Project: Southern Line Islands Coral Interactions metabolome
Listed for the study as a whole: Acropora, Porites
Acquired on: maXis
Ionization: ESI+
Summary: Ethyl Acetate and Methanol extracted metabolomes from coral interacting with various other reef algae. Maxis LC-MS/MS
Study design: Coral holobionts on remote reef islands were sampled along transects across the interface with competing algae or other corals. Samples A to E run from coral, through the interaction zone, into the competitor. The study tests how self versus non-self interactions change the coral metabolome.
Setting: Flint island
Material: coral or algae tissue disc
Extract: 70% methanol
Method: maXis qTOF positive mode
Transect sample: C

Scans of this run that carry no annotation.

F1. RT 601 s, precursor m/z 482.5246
121.098 4
151.146 5
226.247 8
227.267 5
228.233 8
242.274 7
249.970 6
254.282 32
256.257 8
258.277 19
282.318 9
283.974 5
304.195 4
351.163 5
352.309 5
355.173 5
464.516 16
465.509 6
479.446 6
480.244 6
480.546 95
482.529 100

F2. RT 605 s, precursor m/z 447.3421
121.032 22
149.022 100
149.064 20
158.963 30
165.084 28
233.147 20
237.159 23
256.900 18
257.187 18
261.167 17
265.106 17
281.126 17
291.126 18
291.160 20
387.286 18
391.217 17
444.740 18
445.232 28
445.274 22
445.311 26
445.354 68
447.347 46

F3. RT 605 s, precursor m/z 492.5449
117.093 8
196.013 7
196.989 7
220.938 7
242.281 20
251.123 7
254.275 8
257.270 8
269.784 7
271.149 8
277.183 7
309.212 7
312.176 7
350.202 7
350.276 7
357.129 7
476.279 7
489.523 8
490.352 11
490.394 16
490.524 11
492.546 100

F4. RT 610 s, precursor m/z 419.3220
105.074 43
121.064 44
149.025 36
153.007 31
158.964 34
165.082 33
166.119 40
239.149 32
267.895 31
291.195 30
291.228 33
309.178 36
321.135 35
327.180 36
350.185 33
357.252 57
359.223 35
371.254 57
417.255 100
417.298 66
417.345 33
417.357 51

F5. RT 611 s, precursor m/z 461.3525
163.101 32
170.091 35
185.009 33
207.990 42
232.141 38
247.098 39
265.143 36
310.177 40
320.248 38
322.135 36
349.228 33
363.230 33
373.348 36
374.368 38
401.126 33
405.287 34
419.329 47
420.336 34
443.346 33
458.162 46
459.312 57
459.347 100

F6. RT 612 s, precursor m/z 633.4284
124.080 3
158.964 7
221.158 3
226.952 27
253.109 5
297.121 4
319.151 3
403.324 3
408.203 4
485.394 3
501.278 3
521.304 10
522.308 9
523.319 4
575.427 5
609.760 4
629.441 4
630.512 6
630.556 5
631.483 8
631.545 6
633.434 100

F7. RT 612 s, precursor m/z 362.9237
138.137 12
158.962 100
161.086 12
179.148 13
185.125 11
190.092 14
226.954 23
233.814 12
235.097 15
235.127 11
247.097 12
249.109 14
249.155 13
293.083 13
303.190 12
304.207 15
334.165 13
349.339 12
361.145 12
361.225 48
361.272 63
362.921 12

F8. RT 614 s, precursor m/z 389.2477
123.038 9
123.080 8
138.090 10
149.032 15
166.100 9
175.074 10
257.142 8
260.129 8
263.120 8
283.032 11
307.122 10
313.193 8
320.153 8
324.237 12
328.090 9
331.191 16
335.177 8
341.190 8
347.202 8
382.045 8
387.234 22
389.248 100

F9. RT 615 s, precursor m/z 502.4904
111.117 37
140.151 37
143.088 37
163.110 36
189.094 32
235.145 36
247.206 35
252.879 45
253.112 34
256.295 33
311.316 35
317.155 35
347.292 32
433.243 39
446.216 36
457.372 36
467.809 43
499.372 36
499.853 42
500.302 35
500.596 40
502.491 100

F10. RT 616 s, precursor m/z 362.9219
123.040 11
158.962 42
159.966 11
165.089 17
226.951 15
235.142 15
239.090 18
249.153 13
249.184 13
273.175 13
275.170 13
275.197 11
289.137 15
289.973 12
293.192 13
297.145 16
303.266 12
329.206 12
345.205 17
361.201 31
361.229 42
361.270 100

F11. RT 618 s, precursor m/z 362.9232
121.055 18
123.043 26
123.123 22
158.965 85
191.101 25
226.123 18
226.953 27
227.028 21
235.095 20
261.194 17
267.127 17
273.143 17
277.213 17
289.137 20
304.162 22
315.241 20
319.937 20
320.857 18
360.367 18
361.194 32
361.231 56
361.273 100

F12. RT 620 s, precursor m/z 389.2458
108.091 12
123.045 7
149.018 8
156.118 8
176.103 8
179.103 8
184.893 10
210.131 9
225.038 9
275.127 8
277.025 8
277.144 9
303.167 10
321.139 7
328.146 9
330.223 8
331.185 8
348.228 9
369.205 8
387.207 10
387.236 24
389.250 100

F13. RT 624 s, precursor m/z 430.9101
121.063 29
158.963 100
179.106 26
226.956 46
229.008 25
232.070 31
237.020 29
243.064 42
243.139 32
271.133 33
287.191 32
317.205 36
321.134 29
333.169 31
333.224 38
366.186 27
371.293 29
375.321 48
424.161 29
429.172 27
429.304 69
429.372 29

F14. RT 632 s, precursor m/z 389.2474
107.973 8
109.062 10
109.103 9
138.064 10
155.072 10
180.180 9
193.081 11
194.119 9
252.893 10
277.130 9
278.135 9
288.145 9
300.161 9
317.187 9
321.048 10
329.245 13
341.209 10
341.761 9
386.216 9
387.205 15
387.238 11
389.250 100

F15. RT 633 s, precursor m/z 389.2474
123.084 9
147.118 7
178.982 11
185.883 7
187.038 7
219.998 7
225.063 7
237.148 6
251.126 9
259.076 6
271.069 11
283.147 7
329.201 10
331.208 7
333.162 11
333.198 9
341.198 7
343.156 8
343.230 9
361.230 7
387.239 8
389.249 100

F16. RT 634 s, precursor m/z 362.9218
90.975 21
110.061 17
147.082 26
158.962 100
160.880 16
164.113 18
179.106 19
193.047 17
225.120 17
226.948 44
227.951 29
237.147 16
261.069 18
263.200 16
303.209 15
305.183 24
345.172 16
360.226 20
361.160 16
361.222 37
361.268 98
361.303 28

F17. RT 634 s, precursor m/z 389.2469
107.048 10
121.098 7
147.118 8
149.097 7
162.059 7
201.091 9
215.139 9
217.129 7
219.131 6
223.106 6
279.823 9
283.139 6
291.156 7
303.175 6
304.163 6
317.199 7
319.259 7
329.199 8
331.141 6
331.193 6
387.233 31
389.248 100

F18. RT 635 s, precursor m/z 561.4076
107.967 6
218.923 7
226.958 12
249.159 8
249.235 7
337.161 12
363.175 6
401.248 6
449.286 39
450.294 26
484.289 6
501.490 6
520.585 7
531.608 7
552.151 8
558.416 11
558.485 18
559.306 7
559.356 8
559.408 8
559.496 26
561.412 100

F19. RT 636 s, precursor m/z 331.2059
99.041 21
123.084 19
125.060 18
148.113 12
229.180 10
240.264 23
263.137 21
268.269 19
304.193 14
312.328 16
329.195 17
329.318 14
331.210 100

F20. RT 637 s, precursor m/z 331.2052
95.084 74
119.081 61
123.120 93
170.123 33
176.083 72
180.072 67
184.114 76
191.069 100
240.265 67
261.143 63
268.268 22
289.216 83
329.143 59
329.183 74
329.208 52

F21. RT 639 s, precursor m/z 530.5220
123.080 55
124.078 50
156.138 50
158.962 83
177.114 52
226.945 78
240.910 52
247.178 77
277.179 50
303.184 51
319.216 56
320.198 59
362.945 65
373.232 50
398.391 53
445.196 56
445.284 52
451.310 51
486.290 59
493.393 69
528.442 100
528.558 85

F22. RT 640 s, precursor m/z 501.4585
148.083 16
151.151 17
158.961 77
159.968 15
162.128 16
197.095 15
204.083 17
226.951 36
247.252 15
281.270 15
291.221 16
304.230 15
319.217 14
331.249 14
331.981 15
367.709 18
437.228 17
441.342 16
499.312 16
499.391 30
499.448 46
501.457 100

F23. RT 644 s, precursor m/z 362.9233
123.040 14
132.085 13
139.037 13
158.964 52
159.969 14
165.087 15
226.948 27
247.131 15
249.134 15
251.123 18
252.881 14
267.077 13
273.149 16
275.203 19
297.131 18
305.132 30
305.153 15
317.205 14
345.222 14
361.163 21
361.229 34
361.272 100

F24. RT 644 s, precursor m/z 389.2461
103.962 8
153.093 9
165.087 9
178.994 7
185.792 9
199.096 7
233.105 7
235.127 13
245.073 8
267.120 8
279.122 8
290.109 8
329.174 7
331.148 8
331.255 8
335.199 12
364.964 8
373.192 7
373.225 10
387.185 14
387.230 30
389.247 100

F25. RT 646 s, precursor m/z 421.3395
112.048 20
124.119 18
152.033 18
155.039 23
216.924 29
226.952 20
238.827 24
247.089 18
292.132 24
293.133 21
293.172 18
333.222 22
340.326 18
343.196 19
350.156 19
355.360 20
361.203 20
362.166 19
362.241 19
363.132 18
419.214 26
419.273 100

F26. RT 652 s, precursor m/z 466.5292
123.044 7
123.082 8
127.147 7
129.066 7
130.165 6
177.076 6
242.279 7
243.275 8
264.151 5
265.096 6
265.138 5
288.179 8
324.316 5
332.264 6
350.258 7
397.738 6
409.236 6
431.008 6
463.262 9
463.300 15
464.302 15
466.532 100

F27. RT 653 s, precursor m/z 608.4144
115.072 12
123.077 14
161.132 12
179.109 12
191.171 11
197.184 11
207.062 11
298.311 16
301.102 10
303.233 12
335.182 13
355.055 12
405.342 12
494.572 12
545.433 10
569.464 10
587.522 10
605.421 12
605.502 11
605.890 10
606.640 11
608.418 100

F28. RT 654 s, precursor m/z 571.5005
121.098 10
132.075 8
181.048 12
182.055 8
219.119 8
275.237 8
283.309 8
291.166 8
307.187 14
329.240 8
337.263 9
351.177 13
359.254 8
366.042 9
432.392 8
463.299 25
464.514 8
473.410 9
485.452 8
569.364 9
569.486 16
571.503 100

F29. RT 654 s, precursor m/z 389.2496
120.009 11
144.092 11
178.054 11
181.081 11
228.146 3
229.106 8
261.147 7
261.188 7
270.175 7
271.164 9
283.142 8
323.222 9
338.789 4
341.123 11
341.197 9
369.202 7
385.331 11
386.281 5
387.067 3
387.204 7
387.237 14
389.249 100

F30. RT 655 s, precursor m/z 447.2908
158.966 11
194.116 9
237.114 11
251.151 10
273.175 10
277.099 8
277.145 7
307.229 7
342.028 10
343.148 9
357.242 8
387.177 9
388.314 8
390.313 10
399.235 16
402.183 11
412.196 9
445.225 9
445.268 32
445.330 8
445.357 20
447.292 100

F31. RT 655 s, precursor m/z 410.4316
107.046 19
111.114 22
119.082 22
155.178 17
158.156 47
159.155 18
165.050 17
165.091 16
186.190 19
191.176 16
231.135 19
235.132 17
238.138 17
243.026 19
263.132 18
284.295 22
346.271 14
392.423 14
408.177 17
408.257 21
408.354 16
410.433 100

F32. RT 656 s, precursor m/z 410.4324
122.093 18
123.043 19
123.082 17
135.115 18
139.077 19
140.140 22
149.091 24
158.157 37
163.070 19
163.121 25
178.172 21
180.077 17
193.084 18
212.138 17
216.035 18
229.042 17
270.311 24
368.242 20
386.139 18
391.055 25
408.260 23
410.433 100

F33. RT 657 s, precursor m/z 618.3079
127.080 8
191.141 7
237.124 8
259.138 7
315.056 19
316.055 12
317.051 9
333.063 26
334.070 12
335.070 15
468.536 8
521.222 100
522.224 44
523.223 35
524.224 14
525.201 8
556.354 7
577.283 8
615.360 14
615.516 20
615.531 12
616.538 15

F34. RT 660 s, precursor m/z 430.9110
54.978 20
90.974 23
123.080 21
158.962 100
205.097 21
226.950 67
234.913 16
247.168 16
269.150 17
279.159 20
291.154 27
311.290 20
319.150 22
319.236 17
373.262 17
375.179 18
376.244 17
391.247 17
413.241 18
415.279 31
429.156 18
429.286 24

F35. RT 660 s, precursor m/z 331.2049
123.038 7
125.097 10
126.097 12
148.113 13
180.119 13
191.111 16
193.081 12
203.186 9
217.015 12
227.165 16
240.270 11
246.093 10
254.059 12
261.071 9
264.015 16
264.197 8
270.271 9
275.123 14
301.169 7
329.189 12
329.239 10
331.209 100

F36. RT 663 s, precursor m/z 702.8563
158.961 21
163.074 14
218.042 12
226.950 100
226.980 12
227.953 15
251.129 13
296.990 13
312.116 12
362.919 46
419.320 13
429.196 15
430.918 36
643.514 16
693.476 13
699.559 13
699.579 18
699.592 13
699.651 14
699.975 17
700.537 19
700.613 19

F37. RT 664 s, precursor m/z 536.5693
107.089 8
151.146 7
158.961 11
161.057 7
175.134 6
226.943 7
254.288 26
255.285 6
282.315 12
284.169 7
284.284 8
335.193 7
335.227 8
445.273 7
446.361 7
473.321 8
503.328 7
533.423 7
533.552 8
534.328 11
534.573 10
536.572 100

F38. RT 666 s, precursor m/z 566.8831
158.962 25
160.971 8
164.095 8
226.949 100
237.151 8
238.246 8
282.314 22
283.316 12
362.169 8
391.281 8
415.245 9
419.249 10
503.426 8
520.587 16
522.580 8
532.349 8
563.365 11
564.316 14
564.362 15
564.438 9
564.632 10
565.342 15

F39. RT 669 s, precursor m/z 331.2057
122.096 23
123.041 21
123.079 22
135.084 14
182.114 23
185.119 19
203.052 24
209.135 17
236.140 15
272.139 22
275.145 23
291.088 13
328.660 19
331.206 100

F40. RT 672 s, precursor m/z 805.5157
122.088 24
136.114 24
137.063 18
161.134 20
239.162 22
244.811 21
246.199 20
294.967 19
362.919 24
407.958 18
411.015 18
445.350 18
494.565 50
516.489 18
531.323 21
616.593 18
617.463 19
802.563 19
803.560 25
803.623 22
803.660 18
805.521 100

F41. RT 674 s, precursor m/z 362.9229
122.934 13
158.963 100
159.968 16
166.060 16
207.135 13
209.076 17
226.952 64
231.107 16
247.131 15
273.140 14
273.182 13
283.899 13
299.181 15
301.143 12
305.225 14
317.138 12
320.159 13
347.223 12
347.367 15
361.155 23
361.227 74
361.272 70

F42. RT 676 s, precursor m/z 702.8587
109.101 8
158.964 17
164.083 7
175.021 7
205.048 7
223.169 7
226.950 100
294.937 13
297.098 7
299.086 8
362.925 28
389.211 8
421.258 7
503.324 7
519.368 11
539.525 7
615.470 8
627.882 7
643.551 7
699.728 7
700.564 17
700.649 12

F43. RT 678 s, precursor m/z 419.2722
111.116 19
117.026 19
124.086 22
133.063 19
171.060 21
181.090 20
207.819 23
232.017 21
262.187 18
293.140 38
307.240 18
317.172 20
354.232 21
361.272 24
362.268 18
362.317 18
400.286 20
417.247 38
417.295 40
417.331 36
417.434 24
419.270 100

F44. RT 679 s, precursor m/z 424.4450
135.002 8
153.153 10
159.966 8
172.167 14
193.095 8
221.010 8
226.138 8
227.853 8
228.238 14
229.228 8
256.266 8
285.308 10
303.152 11
306.140 8
311.155 9
311.214 8
313.205 8
359.222 8
362.190 8
364.995 8
422.430 11
424.449 100

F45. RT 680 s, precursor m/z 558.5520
197.039 21
216.925 30
224.065 21
255.161 25
289.976 21
293.127 21
305.207 29
323.195 20
349.227 23
357.225 21
363.269 21
375.283 22
421.336 21
499.362 23
499.444 52
513.701 21
555.370 26
555.409 23
555.435 29
556.430 28
556.837 22
558.552 100

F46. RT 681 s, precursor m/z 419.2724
121.067 12
165.130 12
173.065 11
195.105 11
225.076 13
233.116 15
233.189 12
277.171 13
281.160 12
291.126 13
294.136 13
331.296 12
335.202 11
349.156 11
359.236 20
362.237 12
363.292 13
373.257 12
416.425 18
417.248 21
417.426 38
419.269 100

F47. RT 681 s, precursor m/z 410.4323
109.101 33
135.119 50
137.060 42
139.038 36
158.108 32
179.110 42
186.179 40
195.097 31
212.097 41
222.123 35
223.136 38
239.844 38
251.130 49
275.165 33
293.171 37
309.383 36
312.197 35
341.209 41
391.164 40
407.298 35
408.231 69
410.433 100

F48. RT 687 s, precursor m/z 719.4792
177.089 22
178.163 11
179.113 12
200.197 11
226.954 18
231.087 10
237.154 14
242.923 15
263.155 11
329.176 11
357.218 12
374.330 11
379.911 14
379.945 12
535.407 10
584.348 12
621.473 11
663.478 13
716.498 25
716.793 12
717.535 38
719.482 100

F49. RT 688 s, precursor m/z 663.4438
131.162 27
139.036 31
158.968 29
173.164 27
185.192 27
226.953 47
235.127 27
354.899 29
431.268 28
439.193 37
495.257 58
496.265 45
496.276 38
534.381 32
551.326 100
552.335 78
602.506 27
603.486 27
607.390 96
608.406 45
661.412 33
661.454 40

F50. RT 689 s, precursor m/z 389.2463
137.054 5
137.102 6
152.107 5
163.065 6
168.991 7
215.131 8
217.074 5
231.146 5
235.130 5
275.156 5
279.119 5
283.150 5
288.781 5
290.214 6
321.213 5
333.180 5
335.192 5
373.235 5
387.237 18
387.293 5
387.320 6
389.250 100

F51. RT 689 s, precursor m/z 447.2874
97.070 7
133.018 8
158.960 9
172.919 8
209.079 9
211.217 11
218.019 7
235.128 9
244.074 7
251.121 7
327.172 7
334.205 7
335.188 7
335.283 7
377.218 7
387.213 9
399.230 9
400.287 7
445.269 15
445.329 10
445.365 25
447.294 100

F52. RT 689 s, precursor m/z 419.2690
121.061 80
124.022 37
137.093 41
155.057 47
177.095 39
186.150 38
217.042 36
235.087 38
235.132 36
252.121 41
277.177 39
293.132 62
304.009 36
321.145 43
321.195 38
371.234 45
371.261 48
416.430 65
417.236 100
417.249 54
417.298 98
417.427 49

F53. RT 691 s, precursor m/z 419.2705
109.066 41
111.112 48
149.018 42
158.962 42
205.006 43
209.070 45
237.066 42
287.129 43
293.134 46
319.219 67
348.253 53
349.201 46
358.241 41
359.259 43
362.249 100
401.267 43
401.304 50
417.169 43
417.230 76
417.257 77
417.274 49
417.293 88

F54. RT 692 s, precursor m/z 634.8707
216.927 8
226.949 100
253.111 9
276.938 8
293.144 14
294.942 25
315.219 8
362.927 40
363.927 12
395.147 8
430.916 16
431.919 11
432.905 13
479.403 8
498.900 18
564.309 8
566.885 8
631.452 11
632.389 11
632.504 14
632.564 10
633.335 8

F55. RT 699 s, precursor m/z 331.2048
97.064 7
103.052 14
110.072 10
120.088 23
135.117 23
190.116 20
195.094 17
196.981 13
215.116 14
233.113 11
240.143 12
240.279 17
263.155 17
266.040 6
268.262 8
273.165 10
275.149 16
285.149 14
290.142 15
316.223 17
329.182 19
331.208 100

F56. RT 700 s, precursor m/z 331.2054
94.062 12
105.070 16
121.098 14
125.095 15
177.060 11
199.050 12
207.100 11
211.115 15
212.128 12
215.134 9
224.157 12
230.108 8
260.026 14
264.144 8
271.142 9
275.158 6
286.209 12
289.109 12
289.170 11
329.144 9
329.195 19
331.207 100

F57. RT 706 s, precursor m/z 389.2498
121.103 9
125.024 9
132.997 10
149.023 11
167.118 9
178.994 8
181.131 9
188.988 12
191.059 8
229.102 8
233.093 8
235.146 9
263.130 11
275.176 9
303.239 10
322.202 10
329.250 8
333.227 8
335.225 8
343.187 8
387.227 15
389.250 100

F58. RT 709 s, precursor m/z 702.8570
149.095 7
195.049 8
207.139 6
209.124 7
216.920 10
226.950 100
227.952 7
303.793 7
350.161 8
362.926 32
363.922 7
375.306 6
430.910 13
434.881 6
443.301 10
457.435 6
498.815 6
587.477 8
699.572 15
699.635 8
700.503 7
700.563 17

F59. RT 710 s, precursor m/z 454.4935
149.084 3
189.084 3
203.232 3
205.124 3
217.010 3
226.254 20
227.253 3
230.248 4
240.265 3
240.289 4
252.097 3
254.283 16
255.288 5
258.281 8
268.296 5
282.311 4
285.124 4
325.157 4
390.147 3
436.486 13
437.491 8
454.499 100

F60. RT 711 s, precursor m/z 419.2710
91.918 22
111.081 17
123.041 18
148.941 18
219.115 16
251.128 15
285.080 19
293.133 18
301.181 17
314.196 16
321.203 16
345.197 15
353.145 18
357.226 17
357.272 15
361.237 21
361.290 26
375.258 16
401.303 16
417.235 41
417.259 25
419.274 100

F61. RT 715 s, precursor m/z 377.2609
106.950 36
108.077 33
108.947 40
121.063 35
170.958 39
178.983 35
193.078 41
252.125 32
261.145 34
263.085 32
289.184 37
303.232 34
305.145 40
315.191 34
316.199 33
319.215 38
331.214 36
361.198 43
375.178 40
375.229 81
375.251 100
377.263 31

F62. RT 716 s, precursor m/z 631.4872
117.089 10
158.962 28
182.050 9
216.925 9
226.951 100
318.294 9
324.159 9
336.184 12
362.930 11
393.175 12
426.747 11
459.345 10
531.475 10
571.461 10
628.519 10
628.556 12
628.596 13
629.405 12
629.485 11
629.549 16
629.647 10
631.488 39

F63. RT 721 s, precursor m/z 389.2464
105.071 46
109.079 61
122.036 45
136.110 52
153.089 50
161.099 49
177.085 48
177.127 51
191.066 44
203.108 58
235.131 44
237.113 55
259.140 55
261.159 55
271.321 45
293.142 50
308.196 51
317.203 51
331.185 87
345.175 57
364.737 56
387.187 100
